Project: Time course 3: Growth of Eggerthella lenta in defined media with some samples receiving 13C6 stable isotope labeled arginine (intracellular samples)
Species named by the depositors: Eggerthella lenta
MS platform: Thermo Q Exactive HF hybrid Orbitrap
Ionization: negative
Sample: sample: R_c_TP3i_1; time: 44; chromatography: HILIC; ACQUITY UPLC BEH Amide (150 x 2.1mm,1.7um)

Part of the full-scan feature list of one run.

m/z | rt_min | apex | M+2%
214.880 | 8.93 | 4.0e4 | -
199.851 | 8.93 | 2.1e4 | -
168.836 | 8.93 | 2.1e4 | -
225.897 | 8.93 | 1.4e4 | -
213.880 | 8.94 | 1.4e5 | -
130.051 | 8.94 | 1.2e5 | -
136.892 | 8.94 | 6.7e4 | -
215.877 | 8.94 | 6.4e4 | -
197.963 | 8.94 | 5.9e4 | -
134.865 | 8.94 | 5.7e4 | -
187.861 | 8.94 | 3.5e4 | -
255.822 | 8.94 | 3.4e4 | -
243.899 | 8.94 | 3.4e4 | -
195.906 | 8.94 | 3.2e4 | -
170.833 | 8.94 | 3.0e4 | -
148.970 | 8.94 | 2.8e4 | -
135.895 | 8.94 | 2.4e4 | -
116.905 | 8.94 | 2.2e4 | -
189.858 | 8.94 | 2.0e4 | -
140.918 | 8.94 | 1.7e4 | -
100.915 | 8.94 | 1.6e4 | -
195.855 | 8.94 | 1.5e4 | -
212.017 | 8.94 | 1.5e4 | -
142.982 | 8.94 | 1.3e4 | -
132.900 | 8.94 | 1.3e4 | -
317.831 | 8.94 | 1.3e4 | -
102.020 | 8.96 | 1.2e5 | -
258.916 | 8.96 | 6.2e4 | -
167.997 | 8.96 | 5.9e4 | -
90.988 | 8.96 | 5.2e4 | -
115.898 | 8.96 | 3.6e4 | -
229.901 | 8.96 | 3.1e4 | -
61.979 | 8.96 | 2.9e4 | -
165.894 | 8.96 | 2.5e4 | -
316.948 | 8.96 | 2.4e4 | -
144.892 | 8.96 | 1.7e4 | -
147.963 | 8.96 | 1.5e4 | -
209.919 | 8.96 | 1.4e4 | -
386.842 | 8.96 | 1.4e4 | -
326.904 | 8.97 | 4.9e4 | -
343.894 | 8.97 | 1.2e4 | -
116.953 | 8.98 | 1.9e4 | -
91.020 | 8.99 | 5.2e4 | -
248.961 | 8.99 | 4.2e4 | -
102.957 | 8.99 | 3.8e4 | -
146.970 | 8.99 | 2.5e4 | -
147.000 | 8.99 | 2.5e4 | -
117.021 | 8.99 | 1.5e4 | -
256.847 | 8.99 | 1.4e4 | -
129.976 | 9.02 | 1.7e5 | -
180.900 | 9.02 | 3.5e4 | -
104.954 | 9.02 | 1.4e4 | -
163.929 | 9.02 | 1.2e4 | -
174.887 | 9.02 | 1.2e4 | -
394.891 | 9.03 | 3.4e4 | -
328.904 | 9.03 | 1.7e4 | -
119.947 | 9.04 | 7.2e4 | -
180.973 | 9.04 | 4.3e4 | -
323.029 | 9.04 | 4.0e4 | -
184.916 | 9.04 | 3.2e4 | -
90.934 | 9.04 | 2.2e4 | -
162.839 | 9.04 | 1.8e4 | -
136.910 | 9.04 | 1.4e4 | -
240.911 | 9.04 | 1.2e4 | -
214.131 | 9.06 | 3.3e4 | -
115.916 | 9.06 | 1.3e4 | -
169.834 | 9.07 | 1.8e4 | -
112.989 | 9.07 | 1.6e4 | -
212.130 | 9.07 | 1.3e4 | -
89.025 | 9.08 | 1.5e5 | -
115.944 | 9.08 | 3.2e4 | -
146.998 | 9.08 | 2.8e4 | -
113.008 | 9.08 | 1.9e4 | -
197.890 | 9.08 | 1.5e4 | -
408.824 | 9.08 | 1.4e4 | -
146.973 | 9.08 | 1.3e4 | -
259.816 | 9.08 | 1.3e4 | -
252.904 | 9.08 | 1.2e4 | -
130.051 | 9.09 | 1.3e5 | -
132.868 | 9.09 | 8.2e4 | -
201.906 | 9.09 | 6.4e4 | -
207.919 | 9.09 | 4.6e4 | -
121.944 | 9.09 | 2.4e4 | -
275.906 | 9.09 | 1.6e4 | -
115.926 | 9.09 | 1.6e4 | -
245.895 | 9.09 | 1.4e4 | -
171.831 | 9.09 | 1.3e4 | -
232.854 | 9.09 | 1.2e4 | -
113.926 | 9.11 | 9.0e4 | -
115.898 | 9.12 | 2.9e4 | -
61.979 | 9.12 | 2.6e4 | -
112.964 | 9.12 | 1.5e4 | -
100.915 | 9.12 | 1.4e4 | -
372.031 | 9.13 | 4.1e4 | -
257.819 | 9.13 | 3.3e4 | -
260.916 | 9.13 | 2.2e4 | -
315.834 | 9.13 | 1.8e4 | -
144.892 | 9.13 | 1.3e4 | -
400.857 | 9.13 | 1.3e4 | -
440.018 | 9.13 | 1.2e4 | -
449.974 | 9.13 | 1.2e4 | -
332.870 | 9.15 | 2.6e4 | -
160.842 | 9.15 | 2.1e4 | -
146.969 | 9.15 | 2.1e4 | -
116.932 | 9.15 | 1.3e4 | -
78.959 | 9.17 | 4.9e4 | -
254.927 | 9.17 | 2.7e4 | -
322.914 | 9.17 | 1.4e4 | -
181.947 | 9.19 | 7.0e4 | -
264.882 | 9.19 | 4.3e4 | -
232.944 | 9.19 | 4.2e4 | -
96.960 | 9.19 | 3.8e4 | -
154.928 | 9.19 | 3.0e4 | -
236.888 | 9.19 | 1.8e4 | -
281.872 | 9.19 | 1.7e4 | -
161.914 | 9.20 | 7.4e4 | -
316.854 | 9.20 | 5.8e4 | -
336.888 | 9.20 | 5.7e4 | -
284.916 | 9.20 | 5.3e4 | -
179.892 | 9.20 | 4.6e4 | -
132.030 | 9.20 | 3.8e4 | -
153.869 | 9.20 | 3.5e4 | -
135.030 | 9.20 | 3.3e4 | -
88.040 | 9.20 | 2.7e4 | -
155.866 | 9.20 | 1.6e4 | -
242.900 | 9.20 | 1.3e4 | -
229.937 | 9.21 | 1.5e5 | -
233.930 | 9.21 | 8.3e4 | -
210.963 | 9.21 | 7.8e4 | -
216.854 | 9.21 | 7.7e4 | -
188.942 | 9.21 | 6.6e4 | -
434.865 | 9.21 | 5.5e4 | -
346.843 | 9.21 | 5.0e4 | -
564.779 | 9.21 | 4.7e4 | -
152.002 | 9.21 | 4.0e4 | -
198.918 | 9.21 | 3.4e4 | -
185.947 | 9.21 | 3.3e4 | -
186.934 | 9.21 | 2.6e4 | -
157.931 | 9.21 | 2.0e4 | -
142.944 | 9.21 | 1.6e4 | -
189.940 | 9.21 | 1.5e4 | -
259.858 | 9.22 | 6.8e4 | -
390.871 | 9.22 | 5.4e4 | -
198.893 | 9.23 | 1.3e5 | -
804.791 | 9.23 | 3.0e4 | -
639.766 | 9.23 | 1.8e4 | -
455.813 | 9.23 | 1.8e4 | -
196.844 | 9.25 | 5.8e4 | -
80.963 | 9.25 | 2.9e4 | -
439.818 | 9.25 | 2.7e4 | -
640.774 | 9.25 | 2.2e4 | -
158.925 | 9.25 | 1.1e5 | -
414.846 | 9.25 | 6.7e4 | -
212.019 | 9.25 | 1.8e4 | -
213.073 | 9.25 | 1.3e4 | -
141.002 | 9.25 | 1.2e4 | -
444.820 | 9.27 | 1.4e5 | -
608.837 | 9.27 | 1.2e5 | -
73.231 | 9.27 | 9.6e4 | -
684.832 | 9.27 | 7.0e4 | -
392.849 | 9.27 | 3.9e4 | -
96.701 | 9.27 | 3.4e4 | -
97.239 | 9.27 | 3.1e4 | -
472.816 | 9.27 | 3.0e4 | -
782.809 | 9.27 | 2.6e4 | -
97.726 | 9.27 | 2.3e4 | -
195.715 | 9.27 | 2.3e4 | -
194.182 | 9.27 | 2.1e4 | -
180.883 | 9.27 | 1.7e4 | -
490.882 | 9.28 | 2.4e4 | -
97.727 | 9.28 | 2.3e4 | -
137.024 | 9.28 | 1.6e4 | -
760.732 | 9.28 | 1.4e4 | -
537.795 | 9.28 | 1.3e4 | -
130.051 | 9.29 | 1.7e5 | -
118.051 | 9.29 | 1.7e5 | -
102.020 | 9.29 | 1.4e5 | -
392.905 | 9.29 | 8.6e4 | -
73.233 | 9.29 | 6.8e4 | -
706.814 | 9.29 | 6.6e4 | -
148.044 | 9.29 | 4.4e4 | -
544.798 | 9.29 | 2.7e4 | -
398.886 | 9.29 | 2.6e4 | -
606.972 | 9.29 | 1.9e4 | -
62.964 | 9.29 | 1.9e4 | -
542.797 | 9.30 | 9.0e4 | -
293.020 | 9.30 | 8.2e4 | -
610.801 | 9.30 | 7.6e4 | -
194.960 | 9.30 | 5.8e4 | -
508.995 | 9.30 | 5.0e4 | -
176.981 | 9.30 | 4.9e4 | -
121.029 | 9.30 | 4.3e4 | -
374.838 | 9.30 | 4.1e4 | -
276.852 | 9.30 | 3.6e4 | -
414.887 | 9.30 | 2.8e4 | -
496.863 | 9.30 | 2.8e4 | -
116.996 | 9.30 | 1.6e4 | -
391.906 | 9.30 | 1.6e4 | -
90.986 | 9.30 | 1.4e4 | -
128.062 | 9.30 | 1.4e4 | -
277.861 | 9.31 | 2.4e4 | -
98.949 | 9.31 | 1.9e4 | -
194.895 | 9.32 | 1.6e5 | -
96.974 | 9.32 | 1.2e5 | -
194.955 | 9.32 | 1.1e5 | -
446.821 | 9.32 | 4.2e4 | -
194.964 | 9.32 | 3.4e4 | -
668.816 | 9.32 | 2.7e4 | -
826.772 | 9.32 | 2.5e4 | -
212.080 | 9.32 | 1.8e4 | -
619.828 | 9.32 | 1.6e4 | -
336.876 | 9.32 | 1.2e4 | -
96.974 | 9.33 | 6.9e4 | -
96.966 | 9.34 | 1.1e5 | -
334.880 | 9.34 | 2.6e4 | -
755.802 | 9.34 | 2.0e4 | -
337.823 | 9.34 | 1.7e4 | -
414.831 | 9.34 | 1.6e4 | -
292.877 | 9.34 | 1.6e4 | -
283.903 | 9.34 | 1.5e4 | -
196.945 | 9.36 | 5.3e4 | -
98.956 | 9.36 | 2.6e4 | -
91.000 | 9.36 | 2.1e4 | -
229.937 | 9.37 | 1.2e5 | -
335.875 | 9.37 | 8.8e4 | -
289.869 | 9.37 | 8.8e4 | -
132.868 | 9.37 | 8.3e4 | -
387.846 | 9.37 | 6.6e4 | -
243.864 | 9.37 | 4.3e4 | -
134.865 | 9.37 | 3.3e4 | -
193.908 | 9.37 | 2.8e4 | -
180.900 | 9.37 | 1.6e4 | -
186.965 | 9.37 | 1.4e4 | -
148.919 | 9.37 | 1.3e4 | -
139.975 | 9.37 | 1.2e4 | -
136.892 | 9.37 | 1.1e4 | -
130.051 | 9.38 | 1.4e5 | -
296.820 | 9.38 | 1.2e5 | -
129.056 | 9.38 | 9.6e4 | -
532.842 | 9.38 | 6.9e4 | -
216.854 | 9.38 | 6.8e4 | -
210.962 | 9.38 | 6.5e4 | -
179.884 | 9.38 | 5.1e4 | -
357.836 | 9.38 | 3.8e4 | -
238.898 | 9.38 | 3.4e4 | -
196.847 | 9.38 | 3.4e4 | -
186.934 | 9.38 | 2.6e4 | -
336.887 | 9.38 | 2.5e4 | -
254.913 | 9.38 | 2.3e4 | -
185.947 | 9.38 | 2.2e4 | -
179.892 | 9.38 | 2.0e4 | -
157.931 | 9.38 | 1.9e4 | -
466.802 | 9.38 | 1.8e4 | -
114.020 | 9.38 | 1.5e4 | -
235.903 | 9.38 | 1.5e4 | -
233.930 | 9.39 | 5.5e4 | -
116.921 | 9.39 | 4.6e4 | -
188.942 | 9.39 | 3.8e4 | -
161.914 | 9.39 | 3.4e4 | -
88.988 | 9.39 | 2.0e4 | -
252.039 | 9.40 | 6.2e4 | -
145.051 | 9.40 | 1.9e4 | -
111.020 | 9.41 | 1.5e5 | -
117.929 | 9.41 | 1.2e5 | -
118.927 | 9.41 | 2.6e4 | -
117.042 | 9.41 | 1.6e4 | -
212.017 | 9.41 | 1.6e4 | -
137.036 | 9.42 | 2.3e4 | -
241.092 | 9.44 | 1.4e5 | -
695.441 | 9.44 | 1.3e5 | -
328.175 | 9.44 | 4.1e4 | -
410.212 | 9.44 | 4.0e4 | -
112.088 | 9.44 | 3.0e4 | -
86.805 | 9.44 | 2.6e4 | -
71.014 | 9.44 | 2.5e4 | -
132.923 | 9.44 | 2.1e4 | -
63.038 | 9.44 | 1.9e4 | -
93.046 | 9.44 | 1.6e4 | -
74.025 | 9.44 | 1.2e4 | -
179.125 | 9.45 | 1.7e5 | -
132.080 | 9.45 | 5.0e4 | -
114.056 | 9.45 | 4.6e4 | -
793.418 | 9.45 | 4.1e4 | -
129.936 | 9.45 | 2.9e4 | -
209.081 | 9.45 | 2.9e4 | -
178.051 | 9.45 | 2.4e4 | -
173.748 | 9.46 | 1.0e5 | -
172.465 | 9.46 | 9.4e4 | -
369.198 | 9.46 | 4.6e4 | -
85.004 | 9.46 | 3.1e4 | -
212.132 | 9.46 | 2.2e4 | -
273.029 | 9.46 | 2.2e4 | -
140.986 | 9.46 | 2.0e4 | -
639.264 | 9.46 | 1.9e4 | -
236.100 | 9.47 | 9.2e4 | -
584.324 | 9.47 | 3.8e4 | -
319.035 | 9.47 | 2.6e4 | -
557.305 | 9.47 | 2.0e4 | -
124.040 | 9.47 | 1.2e4 | -
105.019 | 9.47 | 1.2e4 | -
114.020 | 9.47 | 1.1e4 | -
135.030 | 9.48 | 7.4e4 | -
165.040 | 9.48 | 4.8e4 | -
118.926 | 9.48 | 3.2e4 | -
133.051 | 9.48 | 2.3e4 | -
105.989 | 9.48 | 2.1e4 | -
717.283 | 9.49 | 5.5e4 | -
132.030 | 9.49 | 4.5e4 | -
108.057 | 9.49 | 2.9e4 | -
190.888 | 9.49 | 2.4e4 | -
447.142 | 9.49 | 1.4e4 | -
212.016 | 9.49 | 1.2e4 | -
641.148 | 9.50 | 8.0e4 | -
565.153 | 9.50 | 4.4e4 | -
217.058 | 9.50 | 3.0e4 | -
467.175 | 9.50 | 2.6e4 | -
815.260 | 9.50 | 2.2e4 | -
513.180 | 9.50 | 1.7e4 | -
369.058 | 9.51 | 1.6e5 | -
118.927 | 9.51 | 3.9e4 | -
390.871 | 9.51 | 3.6e4 | -
334.077 | 9.51 | 2.4e4 | -
371.007 | 9.51 | 1.9e4 | -
91.030 | 9.51 | 1.8e4 | -
299.096 | 9.51 | 1.2e4 | -
113.007 | 9.51 | 1.2e4 | -
130.051 | 9.53 | 1.5e5 | -
117.929 | 9.53 | 1.4e5 | -
116.072 | 9.53 | 1.1e5 | -
293.063 | 9.53 | 8.9e4 | -
252.039 | 9.53 | 3.6e4 | -
739.125 | 9.53 | 3.4e4 | -
663.130 | 9.53 | 2.9e4 | -
61.980 | 9.53 | 2.1e4 | -
258.081 | 9.53 | 1.5e4 | -
142.944 | 9.53 | 1.3e4 | -
128.010 | 9.53 | 1.2e4 | -
78.947 | 9.53 | 1.2e4 | -
229.937 | 9.54 | 1.4e5 | -
391.041 | 9.54 | 8.5e4 | -
489.018 | 9.54 | 6.1e4 | -
565.013 | 9.54 | 5.2e4 | -
186.934 | 9.54 | 3.2e4 | -
761.107 | 9.54 | 2.3e4 | -
145.098 | 9.54 | 2.1e4 | -
203.937 | 9.54 | 1.6e4 | -
243.075 | 9.54 | 1.6e4 | -
422.978 | 9.54 | 1.5e4 | -
413.022 | 9.54 | 1.4e4 | -
363.876 | 9.54 | 1.2e4 | -
194.900 | 9.55 | 2.5e4 | -
118.051 | 9.56 | 1.3e5 | -
196.951 | 9.56 | 2.4e4 | -
684.972 | 9.56 | 1.9e4 | -
520.955 | 9.56 | 1.4e4 | -
114.934 | 9.57 | 6.7e4 | -
133.014 | 9.57 | 3.6e4 | -
132.946 | 9.57 | 3.2e4 | -
165.020 | 9.57 | 1.4e4 | -
608.977 | 9.57 | 1.3e4 | -
361.051 | 9.57 | 1.1e4 | -
130.051 | 9.59 | 1.4e5 | -
586.995 | 9.59 | 4.2e4 | -
198.918 | 9.59 | 3.5e4 | -
96.974 | 9.59 | 3.2e4 | -
229.060 | 9.59 | 2.3e4 | -
511.000 | 9.59 | 2.2e4 | -
171.911 | 9.59 | 2.2e4 | -
116.906 | 9.59 | 2.2e4 | -
382.957 | 9.59 | 2.1e4 | -
88.988 | 9.59 | 1.9e4 | -
212.019 | 9.59 | 1.6e4 | -
277.013 | 9.59 | 1.5e4 | -
115.897 | 9.59 | 1.5e4 | -
480.933 | 9.59 | 1.5e4 | -
380.956 | 9.59 | 1.3e4 | -
412.883 | 9.60 | 1.2e5 | -
434.865 | 9.60 | 3.8e4 | -
346.843 | 9.60 | 3.1e4 | -
232.000 | 9.60 | 1.7e4 | -
328.985 | 9.60 | 1.7e4 | -
116.953 | 9.60 | 1.7e4 | -
564.779 | 9.60 | 1.5e4 | -
116.996 | 9.60 | 1.5e4 | -
128.038 | 9.60 | 1.2e4 | -
231.867 | 9.61 | 2.9e4 | -
510.860 | 9.61 | 2.0e4 | -
233.930 | 9.63 | 7.7e4 | -
178.884 | 9.63 | 7.4e4 | -
362.876 | 9.63 | 5.1e4 | -
444.820 | 9.63 | 3.3e4 | -
231.918 | 9.63 | 1.9e4 | -
174.947 | 9.63 | 1.9e4 | -
212.130 | 9.63 | 1.5e4 | -
554.824 | 9.63 | 1.3e4 | -
191.020 | 9.63 | 1.2e4 | -
254.914 | 9.63 | 1.2e4 | -
197.895 | 9.64 | 8.1e4 | -
210.963 | 9.64 | 4.6e4 | -
194.900 | 9.64 | 4.1e4 | -
